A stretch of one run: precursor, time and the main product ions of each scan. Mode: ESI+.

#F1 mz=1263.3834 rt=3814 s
{264.989, 9}
{280.981, 100}
{281.867, 23}
{339.094, 12}
{340.948, 36}
{342.662, 14}
{355.160, 26}
{356.104, 19}
{371.906, 10}
{415.024, 11}
{428.859, 81}
{429.848, 63}
{445.139, 9}
{503.047, 52}
{504.162, 43}
{578.135, 14}
{608.339, 10}
{647.569, 8}
{807.613, 9}
{808.672, 12}
{843.613, 15}
{1040.204, 12}
{1089.864, 9}
{1185.513, 31}
{1186.526, 17}
{1200.361, 22}
{1205.127, 33}
{1245.057, 11}

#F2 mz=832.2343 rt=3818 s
{149.044, 36}
{167.055, 8}
{184.072, 17}
{221.083, 44}
{222.084, 3}
{225.042, 20}
{239.094, 22}
{266.998, 4}
{281.050, 36}
{282.050, 4}
{285.008, 28}
{299.061, 46}
{300.061, 5}
{326.964, 3}
{341.017, 18}
{344.975, 11}
{355.068, 100}
{356.069, 15}
{359.027, 26}
{360.027, 4}
{400.983, 9}
{415.035, 22}
{416.035, 4}
{418.994, 6}
{429.087, 6}

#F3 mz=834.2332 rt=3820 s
{149.044, 69}
{167.054, 12}
{184.072, 51}
{221.083, 65}
{222.084, 16}
{223.079, 14}
{225.041, 29}
{239.093, 32}
{281.050, 47}
{282.050, 17}
{283.047, 17}
{285.008, 39}
{286.008, 13}
{287.005, 14}
{299.060, 61}
{300.061, 24}
{301.057, 23}
{341.016, 20}
{343.014, 12}
{355.068, 100}
{356.068, 53}
{357.066, 64}
{359.027, 28}
{360.027, 15}
{361.024, 19}
{415.034, 17}
{416.035, 12}
{417.033, 17}

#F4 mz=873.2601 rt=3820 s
{184.138, 7}
{274.972, 7}
{575.590, 6}
{576.673, 6}
{599.608, 100}
{601.307, 5}
{643.628, 4}
{687.828, 17}
{688.776, 11}
{689.742, 4}
{701.696, 5}
{726.641, 4}
{731.744, 12}
{770.902, 4}
{772.699, 5}
{785.626, 10}
{786.741, 7}
{787.830, 6}
{813.582, 82}
{814.790, 34}
{827.919, 8}
{829.764, 16}
{830.869, 15}
{837.978, 7}
{840.842, 5}
{845.936, 4}
{855.014, 43}
{855.879, 17}

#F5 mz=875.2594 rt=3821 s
{600.770, 8}
{601.616, 31}
{637.607, 3}
{689.848, 5}
{690.922, 5}
{733.674, 100}
{734.724, 50}
{751.781, 5}
{752.762, 3}
{803.365, 3}
{815.522, 17}
{831.633, 93}
{832.637, 58}
{856.955, 7}
{857.890, 13}
{858.929, 6}

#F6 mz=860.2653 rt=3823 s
{120.965, 20}
{126.971, 6}
{146.980, 9}
{184.072, 60}
{207.996, 100}
{239.149, 6}
{308.316, 6}
{341.983, 6}
{392.956, 7}
{451.232, 7}
{584.304, 7}
{637.741, 6}
{652.525, 8}
{653.546, 13}
{674.519, 25}
{675.535, 7}
{677.547, 7}
{697.028, 7}
{765.155, 7}
{803.304, 11}
{804.288, 14}

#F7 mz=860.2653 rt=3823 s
{207.981, 40}
{355.053, 30}
{474.429, 15}
{475.437, 11}
{503.212, 12}
{652.814, 21}
{653.727, 23}
{673.609, 13}
{674.613, 100}
{675.631, 80}
{677.637, 20}
{709.455, 10}
{718.650, 13}
{747.325, 11}
{761.630, 23}
{762.670, 16}
{771.957, 11}
{772.654, 56}
{773.600, 56}
{799.670, 29}
{800.712, 44}
{801.627, 79}
{803.435, 85}
{804.383, 75}
{816.735, 11}
{817.661, 23}
{841.822, 40}
{842.737, 19}

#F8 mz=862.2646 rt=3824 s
{184.161, 8}
{208.002, 13}
{355.279, 4}
{474.526, 4}
{551.496, 5}
{568.404, 4}
{578.390, 7}
{654.646, 4}
{655.716, 9}
{676.695, 8}
{677.729, 50}
{678.729, 9}
{679.844, 14}
{695.726, 5}
{721.707, 4}
{764.743, 13}
{774.691, 19}
{775.686, 29}
{776.661, 5}
{780.738, 7}
{801.884, 15}
{802.697, 100}
{803.720, 74}
{805.234, 9}
{817.199, 4}
{818.042, 4}
{843.870, 23}
{844.838, 19}

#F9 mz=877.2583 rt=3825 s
{184.077, 10}
{545.662, 3}
{548.520, 3}
{577.637, 4}
{602.682, 13}
{603.641, 7}
{639.596, 4}
{735.769, 100}
{736.742, 56}
{737.742, 4}
{753.845, 6}
{795.833, 3}
{800.806, 4}
{813.956, 5}
{817.768, 7}
{818.735, 4}
{831.928, 4}
{833.783, 27}
{834.799, 6}
{858.867, 12}
{859.778, 28}

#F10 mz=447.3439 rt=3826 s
{99.101, 14}
{141.073, 71}
{149.022, 7}
{289.057, 100}
{289.729, 5}
{307.172, 35}
{431.218, 4}

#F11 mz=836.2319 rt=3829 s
{146.981, 16}
{149.044, 17}
{151.041, 4}
{184.072, 11}
{221.083, 15}
{222.083, 7}
{223.079, 9}
{225.042, 7}
{239.094, 7}
{281.049, 7}
{283.047, 10}
{285.008, 8}
{287.005, 8}
{299.060, 11}
{300.062, 7}
{301.057, 12}
{343.014, 5}
{355.068, 17}
{356.068, 18}
{357.065, 30}
{358.066, 12}
{359.060, 8}
{361.025, 7}
{417.033, 7}
{652.596, 100}
{653.601, 34}
{776.587, 30}
{777.590, 13}

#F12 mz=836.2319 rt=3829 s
{267.045, 3}
{281.028, 6}
{282.114, 5}
{283.103, 8}
{355.077, 18}
{356.079, 15}
{357.082, 31}
{358.053, 13}
{359.067, 8}
{431.083, 5}
{505.257, 6}
{507.197, 4}
{651.620, 18}
{652.668, 4}
{776.660, 100}
{777.671, 51}
{819.151, 4}

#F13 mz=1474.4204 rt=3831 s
{599.625, 32}
{600.569, 3}
{601.623, 36}
{857.535, 8}
{873.524, 100}
{874.612, 12}
{875.637, 99}
{901.687, 3}

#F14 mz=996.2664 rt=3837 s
{206.963, 6}
{237.043, 100}
{267.043, 3}
{281.011, 5}
{311.044, 14}
{340.994, 7}
{355.028, 17}
{371.146, 10}
{385.105, 8}
{429.147, 10}
{445.148, 10}
{459.180, 7}
{503.170, 5}
{519.192, 4}
{533.223, 4}
{607.176, 5}
{681.281, 4}
{978.018, 7}
{979.024, 3}

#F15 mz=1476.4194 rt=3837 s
{599.697, 15}
{600.680, 24}
{601.621, 30}
{602.629, 15}
{603.647, 20}
{625.638, 4}
{627.641, 4}
{848.612, 4}
{856.686, 4}
{873.614, 53}
{874.509, 85}
{875.509, 90}
{876.628, 100}
{877.610, 58}
{878.862, 7}
{902.956, 4}

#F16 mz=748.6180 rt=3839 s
{184.029, 100}
{364.253, 21}
{385.315, 8}
{607.624, 11}
{730.621, 5}

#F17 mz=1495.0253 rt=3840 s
{597.453, 4}
{599.684, 15}
{600.527, 8}
{734.391, 5}
{735.741, 7}
{741.582, 8}
{742.627, 8}
{747.844, 6}
{760.587, 5}
{857.703, 4}
{872.558, 5}
{873.522, 4}
{874.550, 8}
{877.570, 56}
{878.495, 52}
{879.270, 3}
{894.518, 6}
{895.523, 100}
{896.488, 92}
{897.993, 4}
{902.670, 13}
{920.738, 5}
{921.597, 8}
{1059.161, 3}
{1214.899, 7}
{1261.908, 4}
{1365.740, 4}
{1477.154, 8}

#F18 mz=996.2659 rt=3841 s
{100.964, 5}
{197.960, 6}
{202.136, 5}
{223.062, 9}
{237.078, 100}
{238.078, 18}
{239.075, 15}
{269.272, 5}
{317.159, 7}
{345.062, 6}
{352.811, 6}
{448.168, 6}
{451.121, 5}
{596.544, 5}
{644.935, 6}
{683.512, 6}
{705.334, 5}
{759.297, 5}
{917.282, 6}

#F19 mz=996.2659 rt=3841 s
{237.028, 100}
{238.045, 29}
{239.042, 30}
{311.136, 18}
{312.087, 7}
{313.086, 5}
{341.045, 5}
{356.143, 5}
{357.199, 8}
{371.179, 12}
{373.076, 6}
{385.273, 5}
{430.064, 5}
{431.113, 5}
{459.108, 8}
{460.040, 6}
{533.254, 6}
{608.389, 6}
{609.255, 5}
{835.822, 12}
{836.829, 23}
{910.103, 5}
{953.993, 6}
{963.675, 6}
{965.639, 6}
{966.614, 5}
{980.051, 19}
{981.111, 23}

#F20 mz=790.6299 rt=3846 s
{183.960, 100}
{184.985, 13}
{606.600, 4}
{649.546, 4}
{650.571, 8}
{666.646, 6}
{667.651, 5}
{747.546, 4}
{748.552, 5}

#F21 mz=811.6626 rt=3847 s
{184.048, 40}
{626.677, 5}
{627.643, 5}
{628.655, 6}
{670.736, 8}
{750.789, 6}
{751.678, 74}
{752.678, 100}
{753.648, 4}
{793.797, 9}

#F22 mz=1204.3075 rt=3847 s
{250.734, 46}
{281.162, 59}
{324.962, 52}
{341.206, 76}
{342.176, 59}
{355.299, 34}
{356.197, 37}
{371.128, 99}
{372.230, 45}
{429.122, 45}
{430.099, 79}
{503.313, 38}
{559.627, 34}
{578.521, 30}
{593.333, 35}
{608.022, 31}
{622.892, 33}
{890.212, 38}
{906.224, 60}
{955.257, 43}
{980.985, 33}
{990.981, 40}
{1072.242, 42}
{1142.165, 33}
{1145.873, 36}
{1180.168, 35}
{1187.275, 100}
{1188.032, 41}

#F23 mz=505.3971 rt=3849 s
{213.168, 4}
{281.087, 18}
{282.159, 5}
{283.038, 17}
{341.311, 4}
{365.742, 4}
{375.419, 6}
{379.382, 4}
{403.848, 3}
{405.264, 4}
{407.418, 4}
{416.956, 9}
{418.006, 4}
{424.375, 4}
{445.306, 20}
{446.321, 4}
{447.196, 6}
{448.445, 8}
{449.510, 3}
{459.529, 8}
{460.437, 19}
{463.265, 4}
{469.526, 8}
{487.490, 100}
{488.440, 21}
{489.223, 6}
{496.137, 6}
{497.276, 8}

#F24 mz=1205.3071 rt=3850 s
{267.002, 35}
{355.177, 39}
{358.135, 21}
{371.006, 24}
{429.086, 33}
{432.147, 40}
{435.133, 25}
{447.185, 39}
{596.328, 21}
{623.775, 34}
{647.548, 31}
{657.514, 23}
{721.365, 18}
{927.402, 33}
{950.533, 19}
{976.832, 32}
{1091.003, 24}
{1101.077, 22}
{1103.875, 19}
{1106.337, 21}
{1120.067, 75}
{1131.025, 35}
{1145.097, 25}
{1147.208, 45}
{1148.269, 20}
{1159.810, 21}
{1187.721, 21}
{1188.916, 100}

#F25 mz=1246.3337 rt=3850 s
{626.519, 26}
{631.344, 27}
{681.653, 32}
{769.874, 37}
{771.027, 60}
{827.932, 27}
{835.580, 48}
{837.017, 49}
{880.140, 36}
{919.149, 25}
{925.269, 36}
{934.040, 36}
{955.796, 76}
{985.549, 51}
{1040.552, 53}
{1058.877, 27}
{1086.269, 42}
{1106.212, 45}
{1114.032, 41}
{1115.051, 41}
{1159.043, 47}
{1185.452, 26}
{1187.126, 100}
{1188.006, 57}
{1191.785, 31}
{1212.224, 42}
{1229.306, 44}
{1230.212, 41}

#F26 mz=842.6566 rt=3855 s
{183.981, 100}
{184.801, 4}
{656.859, 3}
{657.626, 22}
{701.707, 4}
{757.657, 7}
{782.831, 4}
{783.756, 4}
{824.027, 5}
{824.841, 7}

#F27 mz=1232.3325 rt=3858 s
{355.085, 27}
{356.105, 37}
{371.155, 45}
{400.926, 33}
{429.254, 29}
{503.341, 42}
{629.489, 46}
{672.629, 40}
{683.797, 40}
{774.686, 26}
{775.789, 32}
{796.891, 29}
{824.676, 34}
{846.880, 38}
{872.044, 29}
{884.247, 30}
{890.914, 32}
{933.946, 36}
{946.842, 40}
{951.277, 45}
{965.374, 32}
{977.098, 84}
{981.617, 38}
{1147.828, 63}
{1187.316, 35}
{1188.557, 80}
{1215.266, 100}
{1216.089, 83}

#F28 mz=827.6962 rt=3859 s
{184.014, 100}
{686.680, 9}
{766.686, 4}
{767.677, 27}
{768.662, 12}
{808.894, 3}
{809.776, 26}

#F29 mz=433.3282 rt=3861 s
{85.106, 34}
{99.113, 16}
{127.073, 59}
{141.065, 71}
{148.996, 20}
{208.996, 4}
{210.996, 7}
{275.092, 100}
{289.099, 100}
{293.165, 32}
{307.206, 25}
{318.974, 7}
{320.956, 57}
{322.029, 4}
{322.932, 47}
{345.077, 3}
{373.350, 3}
{375.241, 3}
{388.351, 4}
{414.462, 4}
{415.393, 18}
{416.345, 5}

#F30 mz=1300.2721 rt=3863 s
{295.210, 19}
{401.234, 22}
{509.921, 36}
{533.726, 19}
{563.479, 20}
{659.849, 28}
{663.608, 52}
{695.508, 34}
{801.019, 28}
{866.042, 20}
{925.880, 20}
{978.093, 29}
{1030.369, 25}
{1065.946, 19}
{1069.763, 24}
{1112.107, 27}
{1127.226, 19}
{1153.054, 26}
{1163.400, 25}
{1189.388, 26}
{1238.294, 48}
{1238.970, 31}
{1240.138, 29}
{1254.366, 23}
{1266.294, 42}
{1270.413, 24}
{1282.334, 100}
{1283.041, 25}

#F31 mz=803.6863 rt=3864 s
{183.992, 100}
{185.026, 17}
{186.035, 5}
{662.652, 14}
{760.581, 3}
{784.724, 8}
{785.773, 17}

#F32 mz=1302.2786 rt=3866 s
{418.225, 12}
{750.524, 12}
{782.906, 10}
{908.101, 17}
{994.932, 100}
{995.763, 41}
{1010.010, 10}
{1015.995, 12}
{1026.070, 13}
{1055.148, 10}
{1059.112, 16}
{1074.007, 14}
{1100.169, 10}
{1110.196, 15}
{1161.183, 15}
{1167.110, 27}
{1174.183, 20}
{1177.336, 10}
{1179.085, 10}
{1185.497, 12}
{1217.010, 9}
{1226.085, 14}
{1241.240, 24}
{1242.300, 31}
{1248.457, 12}
{1253.345, 9}
{1284.246, 83}
{1285.013, 10}

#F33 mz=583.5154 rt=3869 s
{225.167, 8}
{267.127, 58}
{281.293, 8}
{282.282, 7}
{285.204, 72}
{295.098, 7}
{299.298, 10}
{327.380, 39}
{395.250, 8}
{411.325, 8}
{451.458, 10}
{453.353, 11}
{455.384, 7}
{480.532, 9}
{510.524, 6}
{520.453, 32}
{522.927, 10}
{523.591, 42}
{525.400, 11}
{527.415, 10}
{537.447, 8}
{538.366, 10}
{547.482, 7}
{548.615, 15}
{549.624, 6}
{551.509, 8}
{565.513, 100}
{566.552, 46}

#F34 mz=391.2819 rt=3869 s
{113.087, 35}
{148.985, 100}
{166.964, 23}
{261.061, 22}
{279.120, 98}
{373.383, 8}

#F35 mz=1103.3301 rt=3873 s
{149.044, 3}
{163.060, 6}
{223.062, 7}
{225.043, 4}
{237.078, 100}
{238.078, 35}
{239.074, 21}
{311.097, 6}

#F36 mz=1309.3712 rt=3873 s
{341.254, 23}
{362.173, 6}
{429.141, 14}
{430.175, 15}
{431.099, 7}
{443.398, 6}
{502.980, 10}
{505.525, 12}
{653.088, 11}
{677.591, 11}
{687.420, 13}
{733.603, 14}
{743.383, 15}
{850.451, 8}
{866.181, 9}
{908.106, 8}
{909.955, 14}
{923.861, 10}
{1010.975, 7}
{1066.124, 7}
{1082.181, 17}
{1183.835, 7}
{1206.222, 6}
{1240.214, 11}
{1252.314, 9}
{1261.322, 100}
{1275.587, 33}
{1292.192, 14}

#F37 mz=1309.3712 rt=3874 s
{355.066, 28}
{356.225, 18}
{371.048, 8}
{429.156, 18}
{430.202, 15}
{455.211, 9}
{503.210, 9}
{679.516, 9}
{796.091, 18}
{855.959, 15}
{905.737, 11}
{944.095, 15}
{985.964, 10}
{1037.951, 24}
{1052.875, 11}
{1134.073, 8}
{1148.102, 15}
{1186.199, 10}
{1194.281, 11}
{1232.297, 15}
{1243.907, 9}
{1247.393, 15}
{1258.836, 9}
{1260.368, 100}
{1273.056, 15}
{1274.352, 37}
{1291.382, 19}
{1292.411, 11}

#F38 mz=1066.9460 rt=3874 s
{461.393, 17}
{462.364, 7}
{626.455, 5}
{627.726, 6}
{655.830, 7}
{767.589, 9}
{784.691, 8}
{810.825, 6}
{828.665, 6}
{845.926, 6}
{866.990, 6}
{946.872, 6}
{978.005, 10}
{979.076, 19}
{981.881, 7}
{988.941, 7}
{989.929, 7}
{1005.100, 10}
{1006.645, 14}
{1007.324, 7}
{1009.885, 8}
{1011.725, 14}
{1032.214, 14}
{1034.853, 7}
{1048.628, 39}
{1049.319, 72}
{1050.322, 14}
{1066.955, 100}

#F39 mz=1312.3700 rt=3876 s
{341.106, 12}
{355.116, 13}
{428.957, 7}
{430.231, 9}
{430.992, 5}
{577.407, 3}
{671.431, 7}
{1017.325, 6}
{1056.295, 5}
{1226.843, 4}
{1254.548, 9}
{1263.063, 100}
{1263.728, 8}
{1276.656, 14}
{1277.486, 15}
{1294.251, 7}
{1295.115, 23}

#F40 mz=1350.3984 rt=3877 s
{281.015, 14}
{476.361, 21}
{492.180, 23}
{529.377, 31}
{571.518, 27}
{575.553, 43}
{616.296, 19}
{641.524, 14}
{671.573, 39}
{718.648, 12}
{768.536, 36}
{769.525, 36}
{823.902, 30}
{899.869, 16}
{935.159, 31}
{980.788, 42}
{1056.527, 44}
{1080.319, 100}
{1142.216, 66}
{1148.040, 28}
{1152.032, 40}
{1220.777, 17}
{1236.246, 53}
{1261.500, 29}
{1291.571, 33}
{1295.186, 14}
{1308.658, 36}
{1333.139, 75}

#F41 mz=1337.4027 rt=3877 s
{342.047, 21}
{343.037, 35}
{355.157, 100}
{356.328, 18}
{357.049, 24}
{371.189, 30}
{417.171, 16}
{429.194, 69}
{430.207, 17}
{431.084, 30}
{445.204, 41}
{447.290, 17}
{503.106, 33}
{504.152, 26}
{505.285, 16}
{593.328, 16}
{672.195, 20}
{859.926, 32}
{864.950, 14}
{874.861, 14}
{953.411, 15}
{1039.937, 23}
{1237.964, 19}
{1260.393, 17}
{1261.419, 32}
{1275.560, 98}
{1277.443, 23}
{1321.244, 24}

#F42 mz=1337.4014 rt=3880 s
{324.935, 10}
{341.096, 50}
{355.210, 100}
{356.097, 9}
{371.014, 17}
{371.846, 9}
{429.105, 86}
{430.169, 30}
{445.213, 10}
{465.434, 9}
{503.165, 69}
{504.284, 58}
{578.166, 21}
{593.300, 9}
{724.794, 14}
{757.632, 16}
{886.830, 11}
{912.473, 14}
{1022.527, 17}
{1038.495, 12}
{1077.149, 9}
{1219.135, 9}
{1240.840, 15}
{1244.592, 13}
{1260.451, 61}
{1273.667, 9}
{1274.482, 92}
{1335.106, 14}

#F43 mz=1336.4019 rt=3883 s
{281.072, 34}
{295.205, 13}
{325.086, 24}
{341.144, 26}
{342.076, 12}
{355.172, 92}
{371.074, 11}
{429.197, 100}
{445.174, 8}
{503.220, 61}
{593.504, 6}
{646.929, 8}
{681.272, 10}
{710.674, 8}
{726.614, 6}
{837.813, 10}
{903.373, 6}
{969.102, 8}
{1064.055, 11}
{1221.234, 9}
{1259.414, 70}
{1272.887, 11}
{1273.558, 64}
{1280.061, 11}
{1300.322, 6}
{1304.353, 9}
{1318.339, 11}
{1323.060, 14}

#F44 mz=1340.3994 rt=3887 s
{282.233, 24}
{328.129, 15}
{341.140, 37}
{355.137, 68}
{356.086, 44}
{357.242, 14}
{371.304, 12}
{415.216, 12}
{429.188, 45}
{430.172, 100}
{431.252, 34}
{446.380, 27}
{503.073, 10}
{504.164, 34}
{505.313, 43}
{507.258, 19}
{653.255, 16}
{710.950, 35}
{849.849, 12}
{979.693, 15}
{1053.263, 10}
{1246.888, 23}
{1263.238, 61}
{1267.687, 11}
{1275.803, 15}
{1277.578, 85}
{1309.902, 13}
{1322.362, 23}

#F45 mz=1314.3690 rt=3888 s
{1265.313, 100}

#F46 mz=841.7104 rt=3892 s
{184.027, 100}
{655.693, 7}
{656.653, 83}
{657.612, 4}
{756.641, 15}
{780.776, 7}
{781.719, 58}
{782.741, 17}
{794.583, 5}
{822.941, 5}
{823.810, 29}

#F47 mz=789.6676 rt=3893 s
{183.989, 100}
{185.094, 11}
{604.545, 14}
{648.658, 5}
{770.961, 3}
{771.742, 10}

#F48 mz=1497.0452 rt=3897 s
{599.597, 14}
{600.610, 14}
{601.684, 20}
{602.737, 9}
{623.799, 15}
{624.471, 10}
{734.707, 7}
{735.734, 13}
{744.734, 5}
{762.978, 5}
{763.817, 12}
{850.640, 5}
{873.546, 33}
{874.639, 51}
{875.563, 5}
{877.462, 40}
{878.601, 40}
{879.617, 36}
{880.570, 40}
{895.548, 65}
{896.641, 64}
{897.560, 83}
{898.562, 100}
{921.697, 5}
{922.655, 8}
{1216.866, 5}
{1356.085, 5}
{1479.127, 13}

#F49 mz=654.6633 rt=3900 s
{95.085, 4}
{266.283, 11}
{267.286, 15}
{268.289, 4}
{284.293, 19}
{285.297, 24}
{286.299, 8}
{303.307, 4}
{368.388, 5}
{369.390, 11}
{370.394, 7}
{618.643, 6}
{635.649, 5}
{636.653, 100}

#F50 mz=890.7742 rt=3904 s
{100.112, 4}
{146.981, 38}
{184.072, 100}
{207.996, 6}
{685.609, 14}
{707.590, 34}
{831.578, 5}

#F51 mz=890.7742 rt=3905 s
{549.604, 8}
{563.536, 15}
{575.666, 4}
{577.682, 5}
{589.532, 27}
{591.532, 15}
{592.710, 3}
{617.585, 9}
{619.679, 3}
{705.702, 13}
{707.668, 18}
{749.778, 4}
{803.821, 4}
{809.872, 5}
{827.924, 8}
{830.742, 4}
{831.671, 100}
{832.546, 10}
{845.775, 18}
{855.877, 10}
{872.922, 13}
{873.948, 9}

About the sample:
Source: Mus musculus
Instrument: LTQ Orbitrap Velos Pro
Sample: method: lipidomics LC-MS/MS positive mode, LTQ Orbitrap Velos Pro; material: lung; time: 7 days
Project: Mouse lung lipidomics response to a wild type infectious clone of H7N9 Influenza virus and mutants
